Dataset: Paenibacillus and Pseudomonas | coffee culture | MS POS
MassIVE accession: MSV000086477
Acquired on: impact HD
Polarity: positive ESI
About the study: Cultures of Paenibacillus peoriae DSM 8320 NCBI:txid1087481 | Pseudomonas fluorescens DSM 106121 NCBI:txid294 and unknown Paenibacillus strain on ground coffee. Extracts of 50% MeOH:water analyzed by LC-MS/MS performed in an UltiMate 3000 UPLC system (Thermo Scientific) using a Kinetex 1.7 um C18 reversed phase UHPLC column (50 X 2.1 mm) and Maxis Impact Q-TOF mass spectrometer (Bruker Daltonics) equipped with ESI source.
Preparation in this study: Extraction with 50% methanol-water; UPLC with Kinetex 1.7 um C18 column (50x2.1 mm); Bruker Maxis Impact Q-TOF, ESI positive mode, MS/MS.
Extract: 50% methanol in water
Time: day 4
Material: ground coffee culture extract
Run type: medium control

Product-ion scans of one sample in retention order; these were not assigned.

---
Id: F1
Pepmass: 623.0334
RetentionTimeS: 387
masses: [167.971,184.858,195.059,274.916,331.942,333.934,351.949,353.945,393.958,395.957,411.965,413.965,415.962,455.983,475.991,477.981,540.002,541.007,558.013,559.023,623.030]
heights: [4,8,8,5,8,6,7,4,9,5,5,12,15,12,22,32,82,13,31,6,100]

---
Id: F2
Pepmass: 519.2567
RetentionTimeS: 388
masses: [62.014,120.946,184.042,184.861,186.967,190.997,195.061,237.007,399.056,437.199,516.329,519.258]
heights: [2,2,3,11,3,2,7,2,3,3,3,100]

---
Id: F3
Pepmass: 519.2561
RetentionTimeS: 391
masses: [104.949,182.867,184.046,184.860,186.968,195.060,221.095,296.883,307.096,399.062,517.388,519.258]
heights: [3,4,4,10,3,11,3,3,2,3,4,100]

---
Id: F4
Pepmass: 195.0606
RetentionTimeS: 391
masses: [83.012,108.998,110.030,123.004,138.030,139.033,195.061]
heights: [7,3,26,14,100,8,28]

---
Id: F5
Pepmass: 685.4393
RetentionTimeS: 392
masses: [123.966,184.861,195.060,347.121,519.261,520.271,685.436]
heights: [3,4,6,3,14,5,100]

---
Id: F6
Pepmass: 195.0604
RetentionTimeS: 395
masses: [83.013,108.997,110.029,123.004,138.030,139.033,195.060]
heights: [5,5,23,13,100,5,29]

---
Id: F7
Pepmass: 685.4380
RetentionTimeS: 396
masses: [160.005,184.860,185.867,195.062,284.796,293.142,519.260,520.264,683.428,683.481,685.437]
heights: [2,5,2,7,2,2,7,2,4,2,100]

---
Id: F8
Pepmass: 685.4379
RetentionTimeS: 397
masses: [184.860,195.060,284.791,346.777,399.180,519.258,685.436]
heights: [7,6,2,3,2,9,100]

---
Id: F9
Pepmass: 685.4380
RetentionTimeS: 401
masses: [184.860,195.059,209.057,242.835,268.979,346.771,519.253,520.265,647.370,683.424,685.439]
heights: [4,7,1,2,2,2,4,3,2,2,100]

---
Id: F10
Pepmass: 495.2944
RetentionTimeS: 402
masses: [160.989,184.861,237.016,301.124,413.259,414.259,493.334,495.297]
heights: [3,17,6,5,11,3,4,100]

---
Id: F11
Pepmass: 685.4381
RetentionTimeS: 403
masses: [123.003,160.006,184.861,195.062,267.873,295.140,346.778,399.052,495.295,519.257,520.262,607.393,682.285,682.437,683.255,685.438]
heights: [1,2,4,2,1,1,2,2,1,4,3,2,1,2,2,100]

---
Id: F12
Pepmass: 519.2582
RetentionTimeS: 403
masses: [104.950,162.876,184.860,195.058,237.012,361.181,362.183,377.074,399.048,417.243,473.308,474.313,517.116,517.367,517.420,519.257]
heights: [3,2,6,3,4,11,3,2,2,7,3,2,2,3,2,100]

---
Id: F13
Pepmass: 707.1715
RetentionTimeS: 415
masses: [123.075,184.860,185.865,195.066,244.932,284.797,359.022,446.725,495.253,496.277,551.323,563.502,564.504,565.506,607.389,608.396,663.458,704.420,705.366,705.459,707.171]
heights: [6,15,9,8,6,10,7,6,13,5,17,48,24,6,12,7,11,5,7,5,100]

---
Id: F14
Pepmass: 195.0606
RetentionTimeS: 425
masses: [83.013,108.999,110.029,123.004,138.030,139.033,195.061]
heights: [6,4,23,12,100,7,27]

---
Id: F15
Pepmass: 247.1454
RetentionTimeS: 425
masses: [107.017,124.049,125.051,148.054,184.861,185.859,218.098,245.104]
heights: [7,100,6,28,15,4,5,4]

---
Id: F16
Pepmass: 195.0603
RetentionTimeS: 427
masses: [83.013,108.997,110.030,123.003,138.030,139.033,195.061]
heights: [5,5,22,11,100,6,32]

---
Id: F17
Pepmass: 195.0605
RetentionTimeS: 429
masses: [83.013,108.998,110.029,123.004,138.030,139.033,195.060]
heights: [6,4,23,11,100,6,31]

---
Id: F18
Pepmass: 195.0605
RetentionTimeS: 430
masses: [83.013,108.998,110.030,123.004,138.030,139.033,195.060]
heights: [7,3,24,16,100,7,28]

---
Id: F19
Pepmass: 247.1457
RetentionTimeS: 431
masses: [83.013,104.950,107.020,124.048,125.053,148.052,165.080,184.863,185.863]
heights: [7,4,9,100,10,18,4,15,4]

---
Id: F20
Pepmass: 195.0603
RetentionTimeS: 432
masses: [83.012,108.998,110.029,123.003,138.030,139.032,195.060]
heights: [6,4,16,15,100,5,31]

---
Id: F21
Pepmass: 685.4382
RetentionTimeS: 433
masses: [101.069,160.005,184.859,268.978,296.886,346.777,348.886,437.188,519.260,520.267,648.375,682.335,682.431,683.433,685.438]
heights: [1,1,3,1,1,1,1,1,2,1,1,1,1,1,100]

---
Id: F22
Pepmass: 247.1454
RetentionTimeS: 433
masses: [104.948,124.048,125.051,148.053,162.967,165.084,184.861,245.141]
heights: [10,100,9,19,10,9,19,5]

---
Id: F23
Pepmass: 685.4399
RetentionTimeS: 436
masses: [160.991,184.859,186.874,284.798,399.050,519.255,520.268,683.426,685.438]
heights: [1,2,1,1,1,4,1,1,100]

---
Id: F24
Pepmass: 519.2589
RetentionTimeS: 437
masses: [104.949,120.948,134.961,160.006,160.985,175.005,184.861,185.863,186.967,205.022,237.012,239.033,291.186,399.053,517.263,517.401,519.259]
heights: [3,2,3,2,3,2,17,3,3,2,2,2,2,2,2,3,100]

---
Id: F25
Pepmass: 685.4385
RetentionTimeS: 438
masses: [128.913,175.003,184.861,186.967,284.801,346.776,519.259,520.264,683.425,683.477,685.439]
heights: [1,1,2,1,1,1,3,1,1,1,100]

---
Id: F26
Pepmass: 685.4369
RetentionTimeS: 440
masses: [120.947,184.862,186.968,200.836,310.300,346.771,505.248,519.260,520.257,685.437]
heights: [1,1,1,1,1,1,1,2,1,100]

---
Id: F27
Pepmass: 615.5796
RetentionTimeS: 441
masses: [132.948,134.966,181.055,184.861,185.859,186.967,211.009,219.002,237.008,266.872,296.887,346.776,353.148,557.501,613.321,613.416,613.517,613.565,615.581]
heights: [4,4,3,18,4,8,3,5,5,5,4,6,4,3,4,4,6,9,100]

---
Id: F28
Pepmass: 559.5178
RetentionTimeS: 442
masses: [104.950,120.950,123.004,160.010,184.860,204.888,224.990,249.142,258.999,279.065,337.094,377.075,399.062,519.257,557.303,557.375,559.517]
heights: [3,2,4,3,16,2,2,2,2,3,4,3,4,5,3,2,100]

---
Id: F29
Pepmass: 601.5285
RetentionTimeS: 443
masses: [104.950,120.949,134.966,184.860,237.018,284.797,399.052,519.260,519.371,520.259,521.272,561.927,579.922,598.362,599.515,601.528]
heights: [5,3,4,11,6,5,3,100,3,31,4,3,3,3,11,83]

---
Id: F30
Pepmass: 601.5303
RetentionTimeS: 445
masses: [104.952,156.956,176.983,184.861,186.968,266.875,284.796,295.138,337.094,341.150,419.126,519.260,520.263,521.266,599.510,601.531]
heights: [8,4,3,12,7,4,3,4,6,3,3,89,36,9,6,100]
